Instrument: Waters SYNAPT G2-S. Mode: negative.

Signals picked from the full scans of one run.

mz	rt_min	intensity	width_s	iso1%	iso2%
477.136	6.04	6.9e2	28	-	-
421.150	6.04	6.5e2	37	-	-
336.148	6.10	1.6e3	29	-	-
445.170	6.10	1.5e3	17	-	-
211.097	6.10	1.3e3	17	-	-
325.128	6.10	1.2e3	17	-	-
397.184	6.10	5.9e2	40	-	-
114.028	6.18	1.7e3	49	-	-
447.164	6.24	1.7e3	34	-	-
246.075	6.24	1.5e3	34	-	-
357.155	6.24	1.4e3	32	-	-
459.184	6.24	1.4e3	29	-	-
381.137	6.24	1.0e3	41	-	-
515.209	6.24	8.5e2	29	-	-
209.118	6.24	8.5e2	57	-	-
399.164	6.24	8.1e2	25	-	-
463.219	6.24	5.8e2	41	-	-
473.201	6.30	1.8e3	32	-	-
229.144	6.30	1.4e3	37	-	-
487.217	6.30	1.4e3	34	-	-
491.212	6.30	6.9e2	41	-	-
405.175	6.38	1.7e3	37	-	-
271.120	6.38	1.4e3	17	-	-
501.232	6.38	1.1e3	69	-	-
307.154	6.38	9.7e2	22	-	-
472.225	6.38	6.0e2	54	-	-
401.181	6.44	1.6e3	37	-	-
531.277	6.44	1.4e3	37	-	-
525.232	6.44	1.0e3	49	-	-
259.155	6.44	8.2e2	29	-	-
469.205	6.44	7.3e2	29	-	-
489.234	6.44	5.7e2	29	-	-
327.217	6.52	1.6e3	37	-	-
488.061	6.52	1.5e3	20	-	-
533.294	6.52	1.4e3	24	-	-
157.014	6.52	1.2e3	25	-	-
367.175	6.52	9.1e2	20	-	-
131.035	6.52	7.4e2	86	-	-
385.222	6.52	6.2e2	71	-	-
451.232	6.52	5.8e2	45	-	-
485.200	6.52	5.4e2	82	-	-
237.149	6.52	4.9e2	78	-	-
795.337	6.58	1.7e3	25	-	-
627.336	6.58	1.6e3	41	-	-
325.164	6.58	1.4e3	24	-	-
503.248	6.58	1.2e3	46	-	-
373.185	6.58	1.2e3	20	-	-
475.252	6.58	1.0e3	54	-	-
545.259	6.58	7.3e2	69	-	-
375.200	6.58	6.6e2	71	-	-
327.181	6.66	1.7e3	24	-	-
505.168	6.66	1.0e3	32	-	-
371.243	6.66	9.6e2	54	-	-
435.164	6.66	8.8e2	49	-	-
365.196	6.66	8.5e2	44	-	-
391.232	6.72	1.6e3	25	-	-
343.211	6.72	9.4e2	74	-	-
361.185	6.72	7.0e2	57	-	-
453.210	6.78	1.5e3	37	-	-
346.167	6.78	1.3e3	57	-	-
311.185	6.78	9.6e2	57	-	-
497.238	6.78	9.4e2	46	-	-
501.268	6.78	9.4e2	52	-	-
183.139	6.78	8.9e2	32	-	-
313.201	6.78	7.0e2	44	-	-
337.164	6.78	6.4e2	34	-	-
239.165	6.78	6.3e2	49	-	-
483.220	6.86	1.5e3	54	-	-
297.181	6.86	1.2e3	29	-	-
321.170	6.86	1.2e3	17	-	-
469.206	6.86	9.8e2	33	-	-
311.167	6.86	9.7e2	44	-	-
493.205	6.86	9.6e2	37	-	-
301.201	6.86	8.9e2	45	-	-
351.217	6.86	8.6e2	54	-	-
257.176	6.86	6.3e2	25	-	-
349.164	6.86	6.0e2	32	-	-
523.216	6.86	5.8e2	37	-	-
401.215	6.92	1.4e3	37	-	-
625.358	6.92	7.2e2	32	-	-
503.283	6.92	5.6e2	44	-	-
341.197	7.00	1.6e3	24	-	-
499.253	7.00	9.6e2	45	-	-
325.201	7.00	9.5e2	79	-	-
427.232	7.00	9.1e2	50	-	-
579.276	7.00	8.4e2	41	-	-
402.193	7.00	8.3e2	29	-	-
584.232	7.00	7.8e2	24	-	-
309.170	7.00	7.0e2	74	-	-
429.247	7.00	5.3e2	40	-	-
241.144	7.06	1.7e3	24	-	-
460.224	7.06	1.6e3	32	-	-
493.242	7.06	1.5e3	17	-	-
353.199	7.06	1.1e3	40	-	-
507.182	7.06	1.0e3	32	-	-
323.185	7.06	8.3e2	29	-	-
553.263	7.06	8.2e2	25	-	-
598.208	7.06	6.6e2	25	-	-
238.077	7.14	1.6e3	25	-	-
245.067	7.14	1.3e3	24	-	-
283.154	7.14	8.0e2	32	-	-
455.262	7.14	6.2e2	37	-	-
353.233	7.20	1.6e3	28	27	-
401.198	7.20	1.3e3	17	-	-
517.299	7.20	1.2e3	52	-	-
417.248	7.20	4.8e2	25	-	-
431.264	7.20	4.5e2	25	-	-
491.247	7.20	4.2e2	20	-	-
496.262	7.20	3.8e2	35	-	-
447.258	7.26	1.7e3	20	-	-
185.118	7.26	1.3e3	32	-	-
357.190	7.26	7.3e2	20	-	-
503.321	7.26	6.1e2	35	-	-
458.212	7.26	2.8e2	17	-	-
333.191	7.34	1.2e3	24	-	-
469.243	7.34	1.1e3	24	35	-
277.143	7.34	1.0e3	20	-	-
457.242	7.34	9.6e2	53	-	-
307.153	7.34	8.2e2	33	-	-
547.216	7.34	7.0e2	25	-	-
469.279	7.34	6.1e2	33	-	-
457.278	7.34	5.7e2	24	-	-
225.060	7.34	5.1e2	32	-	-
491.227	7.34	5.0e2	40	-	-
339.218	7.34	3.5e2	43	-	-
328.158	7.40	1.6e3	25	-	-
197.155	7.40	7.4e2	21	-	-
291.159	7.40	6.9e2	25	-	-
489.212	7.40	6.5e2	28	-	-
242.944	7.40	2.9e2	60	-	-
394.194	7.40	2.6e2	28	-	-
478.262	7.48	1.7e3	35	34	-
495.258	7.48	1.2e3	60	-	-
269.175	7.48	1.1e3	20	-	-
459.259	7.48	9.3e2	28	-	-
359.207	7.48	8.8e2	25	-	-
347.207	7.48	7.6e2	36	-	-
326.185	7.48	6.7e2	20	-	-
593.368	7.48	4.7e2	16	-	-
351.183	7.53	1.4e3	16	-	-
209.155	7.53	1.2e3	16	-	-
361.222	7.53	1.0e3	15	-	-
371.206	7.53	9.9e2	25	-	-
279.159	7.53	8.1e2	77	-	-
397.259	7.53	1.9e2	25	-	-
100.926	7.61	2.9e2	77	-	-
473.273	7.67	5.8e2	28	-	-
183.011	7.73	6.9e2	28	-	-
213.151	7.73	5.7e2	20	-	-
393.171	7.81	1.2e3	43	42	-
279.614	7.81	1.2e3	23	32	-
213.015	7.81	4.0e2	20	-	-
483.294	7.81	3.5e2	32	-	-
487.291	7.81	2.3e2	25	-	-
465.210	7.87	1.7e3	28	-	-
361.165	7.87	5.6e2	20	-	-
281.622	7.87	3.5e2	25	-	-
461.161	7.87	2.5e2	44	-	-
393.169	7.94	1.3e3	44	39	-
441.251	7.94	1.0e3	16	-	-
176.859	7.94	2.7e2	81	-	-
128.929	7.94	2.4e2	56	-	-
465.102	7.94	2.3e2	48	-	-
600.224	8.00	3.2e2	48	-	-
177.904	8.00	2.9e2	36	-	-
196.905	8.00	2.7e2	23	-	-
196.025	8.00	2.2e2	25	-	-
231.931	8.00	2.2e2	64	-	-
271.064	8.08	4.4e2	33	-	-
307.193	8.08	3.3e2	53	-	-
377.270	8.08	1.8e2	28	-	-
485.277	8.14	9.3e2	16	-	-
289.619	8.14	8.5e2	36	-	-
601.231	8.14	2.4e2	31	-	-
104.928	8.14	2.1e2	20	-	-
148.900	8.14	2.0e2	20	-	-
150.915	8.19	3.9e2	124	-	-
187.942	8.19	2.9e2	64	-	-
266.150	8.27	4.7e2	61	-	-
536.884	8.27	2.3e2	20	-	-
295.136	8.33	6.0e2	21	-	-
250.841	8.33	2.4e2	56	-	-
311.223	8.33	2.1e2	28	-	-
102.949	8.41	6.0e2	49	-	-
260.916	8.41	4.2e2	53	-	-
395.247	8.41	3.8e2	48	-	-
240.910	8.41	3.4e2	117	-	-
397.105	8.41	1.1e2	51	-	-
831.655	8.41	1.1e2	36	-	-
489.276	8.47	2.8e2	43	-	-
194.925	8.47	2.5e2	59	-	-
166.911	8.47	1.8e2	15	-	-
573.179	8.55	1.6e3	16	20	-
251.132	8.55	9.4e2	23	-	-
267.144	8.55	2.2e2	25	-	-
340.857	8.55	1.8e2	16	-	-
248.079	8.55	1.7e2	48	-	-
233.155	8.60	9.8e2	23	-	-
367.214	8.60	4.2e2	20	-	-
134.061	8.60	2.4e2	40	-	-
309.173	8.66	5.7e2	84	-	-
307.194	8.66	5.3e2	20	-	-
196.921	8.66	2.7e2	64	-	-
174.864	8.66	2.6e2	99	-	-
808.754	8.66	2.0e2	23	-	-
371.244	8.74	1.3e3	13	-	-
473.281	8.74	8.3e2	28	-	-
192.929	8.74	4.9e2	149	-	-
269.212	8.74	4.3e2	43	-	-
333.134	8.74	2.7e2	84	-	-
101.942	8.74	1.9e2	28	-	-
145.943	8.74	1.5e2	33	-	-
297.243	8.80	1.4e3	48	-	-
312.171	8.80	3.0e2	28	-	-
398.886	8.88	2.9e2	56	-	-
295.227	9.01	7.4e2	16	-	-
250.144	9.01	4.4e2	96	-	-
330.899	9.07	4.3e2	56	-	-
309.152	9.07	3.8e2	53	-	-
146.923	9.07	3.4e2	136	-	-
212.002	9.07	2.9e2	152	-	-
187.942	9.07	2.9e2	15	-	-
367.246	9.13	1.6e3	20	-	-
171.947	9.13	2.2e2	20	-	-
396.890	9.21	5.7e2	99	-	-
166.983	9.21	2.5e2	52	-	-
328.903	9.27	6.0e2	80	-	-
321.210	9.27	3.2e2	101	-	-
381.230	9.27	2.8e2	48	-	-
684.813	9.27	2.4e2	64	-	-
190.928	9.34	7.8e2	81	-	-
146.938	9.34	5.9e2	65	-	-
118.933	9.34	3.3e2	48	-	-
530.865	9.34	2.4e2	45	-	-
191.020	9.34	2.1e2	107	-	-
407.186	9.40	9.1e2	56	-	-
298.157	9.40	6.2e2	50	-	-
187.097	9.40	4.0e2	69	-	-
798.797	9.40	3.6e2	200	-	-
176.895	9.40	3.4e2	88	-	-
250.840	9.40	3.2e2	28	-	-
834.756	9.40	3.0e2	113	-	-
299.149	9.40	2.3e2	48	-	-
134.865	9.40	2.3e2	37	-	-
394.889	9.48	1.1e3	33	-	-
326.902	9.48	1.0e3	45	-	-
377.272	9.48	9.6e2	63	29	-
630.794	9.48	6.0e2	48	-	-
646.774	9.48	4.5e2	60	-	-
376.903	9.48	3.6e2	76	-	-
824.733	9.48	3.5e2	41	-	-
462.879	9.48	3.4e2	28	-	-
614.820	9.48	3.3e2	53	-	-
682.812	9.48	3.1e2	65	-	-
822.715	9.48	3.1e2	25	-	-
246.038	9.48	2.9e2	57	-	-
826.805	9.48	2.5e2	37	-	-
172.991	9.48	2.4e2	57	-	-
196.904	9.48	2.4e2	28	-	-
772.720	9.48	2.3e2	32	-	-
758.738	9.48	2.2e2	45	-	-
839.689	9.48	2.0e2	25	-	-
197.989	9.48	1.8e2	33	-	-
216.853	9.54	1.1e3	37	-	-
114.934	9.54	1.0e3	53	-	-
118.927	9.54	8.2e2	40	-	-
256.846	9.54	7.6e2	40	-	-
478.847	9.54	7.4e2	52	-	-
442.893	9.54	6.9e2	37	-	-
258.916	9.54	6.1e2	32	-	-
154.947	9.54	6.1e2	25	-	-
177.903	9.54	5.7e2	24	-	-
546.832	9.54	5.7e2	28	-	-
217.853	9.54	4.7e2	25	-	-
698.782	9.54	4.5e2	52	-	-
714.748	9.54	4.1e2	37	-	-
578.867	9.54	3.8e2	73	-	-
800.738	9.54	3.5e2	32	-	-
368.797	9.54	3.2e2	33	-	-
400.832	9.54	3.0e2	48	-	-
724.870	9.54	3.0e2	40	-	-
121.030	9.54	2.8e2	20	-	-
688.749	9.54	2.7e2	57	-	-
266.853	9.54	2.7e2	32	-	-
442.808	9.54	2.7e2	88	-	-
468.818	9.54	2.6e2	48	-	-
257.846	9.54	2.5e2	24	-	-
606.872	9.54	2.3e2	32	-	-
604.793	9.54	2.2e2	37	-	-
167.975	9.54	2.2e2	56	-	-
206.897	9.60	1.3e3	60	-	-
426.831	9.60	6.2e2	76	-	-
782.733	9.60	5.3e2	37	-	-
184.916	9.60	5.0e2	56	-	-
199.851	9.60	4.9e2	48	-	-
662.827	9.60	4.6e2	101	-	-
353.199	9.60	3.7e2	104	-	-
279.164	9.60	3.6e2	92	-	-
195.905	9.60	3.6e2	124	-	-
416.803	9.60	2.8e2	76	-	-
484.789	9.60	2.8e2	32	-	-
452.756	9.60	2.7e2	20	-	-
750.798	9.60	2.6e2	57	-	-
568.755	9.60	2.3e2	45	-	-
430.804	9.60	2.1e2	41	-	-
342.872	9.68	1.4e3	68	-	-
410.860	9.68	9.9e2	61	-	-
494.819	9.68	7.5e2	65	-	-
740.843	9.68	6.3e2	72	-	-
782.741	9.68	6.2e2	78	-	-
264.856	9.68	5.7e2	60	-	-
307.157	9.68	4.8e2	24	-	-
294.829	9.68	3.7e2	37	-	-
272.883	9.68	3.7e2	96	-	-
738.757	9.68	3.1e2	25	-	-
716.755	9.68	3.1e2	53	-	-
223.841	9.68	3.0e2	76	-	-
620.765	9.68	3.0e2	24	-	-
421.225	9.68	2.8e2	65	-	-
138.910	9.68	2.6e2	60	-	-
808.712	9.68	2.6e2	24	-	-
754.734	9.68	2.3e2	32	-	-
196.868	9.68	2.1e2	48	-	-
102.957	9.74	1.5e3	266	-	-
431.191	9.74	1.4e3	53	46	-
520.908	9.74	1.4e3	61	-	-
341.140	9.74	7.6e2	28	-	-
332.843	9.74	6.0e2	57	-	-
562.806	9.74	5.8e2	44	-	-
374.815	9.74	5.7e2	41	-	-
594.840	9.74	5.4e2	32	-	-
840.700	9.74	4.3e2	68	-	-
814.686	9.74	4.2e2	73	-	-
766.771	9.74	4.2e2	45	-	-
100.926	9.74	3.5e2	61	-	-
746.694	9.74	3.5e2	68	-	-
512.876	9.74	3.0e2	45	-	-
296.890	9.74	2.8e2	28	-	-
736.755	9.74	2.7e2	28	-	-
228.902	9.74	2.4e2	93	-	-
230.900	9.74	2.1e2	56	-	-
544.823	9.74	1.8e2	48	-	-
358.845	9.82	8.8e2	65	-	-
798.714	9.82	5.9e2	65	-	-
322.796	9.82	4.4e2	52	-	-
526.760	9.82	4.3e2	36	-	-
778.737	9.82	4.0e2	33	-	-
236.840	9.82	3.9e2	52	-	-
390.783	9.82	3.4e2	45	-	-
296.793	9.82	2.8e2	56	-	-
774.790	9.82	2.7e2	28	-	-
846.720	9.82	2.2e2	35	-	-
306.823	9.87	9.8e2	56	-	-
222.840	9.87	9.0e2	65	-	-
239.836	9.87	6.0e2	32	-	-
646.767	9.87	5.5e2	73	-	-
578.779	9.87	5.2e2	40	-	-
510.791	9.87	5.2e2	78	-	-
102.932	9.87	4.3e2	72	-	-
510.880	9.87	4.0e2	57	-	-
238.814	9.87	3.7e2	33	-	-
820.710	9.87	3.6e2	36	-	-
134.061	9.87	3.4e2	116	-	-
429.194	9.87	3.1e2	25	-	-
553.861	9.87	2.6e2	25	-	-
836.698	9.87	2.5e2	20	-	-
832.667	9.87	2.4e2	23	-	-
700.779	9.87	2.2e2	57	-	-
491.359	9.87	2.1e2	45	-	-
726.707	9.87	1.9e2	28	-	-
348.887	9.95	7.6e2	52	-	-
265.904	9.95	7.3e2	112	-	-
714.753	9.95	5.9e2	25	-	-
201.858	9.95	5.8e2	85	-	-
662.737	9.95	5.2e2	45	-	-
338.762	9.95	4.2e2	23	-	-
594.749	9.95	4.0e2	53	-	-
338.207	9.95	3.9e2	37	-	-
364.864	9.95	3.9e2	23	-	-
444.890	9.95	3.7e2	20	-	-
772.709	9.95	3.5e2	53	-	-
284.840	9.95	3.4e2	35	-	-
720.696	9.95	3.3e2	25	-	-
712.750	9.95	2.9e2	48	-	-
537.886	9.95	2.6e2	61	-	-
173.082	9.95	2.6e2	48	-	-
732.815	9.95	2.6e2	48	-	-
746.708	9.95	2.4e2	53	-	-
338.866	9.95	2.0e2	28	-	-
384.769	9.95	1.8e2	40	-	-
762.756	10.01	6.3e2	32	-	-
542.827	10.01	6.0e2	56	-	-
290.858	10.01	5.9e2	68	-	-
442.801	10.01	5.3e2	25	-	-
433.188	10.01	5.0e2	48	-	-
142.928	10.01	3.7e2	104	-	-
202.858	10.01	3.4e2	28	-	-
460.860	10.01	3.1e2	36	-	-
804.652	10.01	2.6e2	40	-	-
784.742	10.01	2.5e2	43	-	-
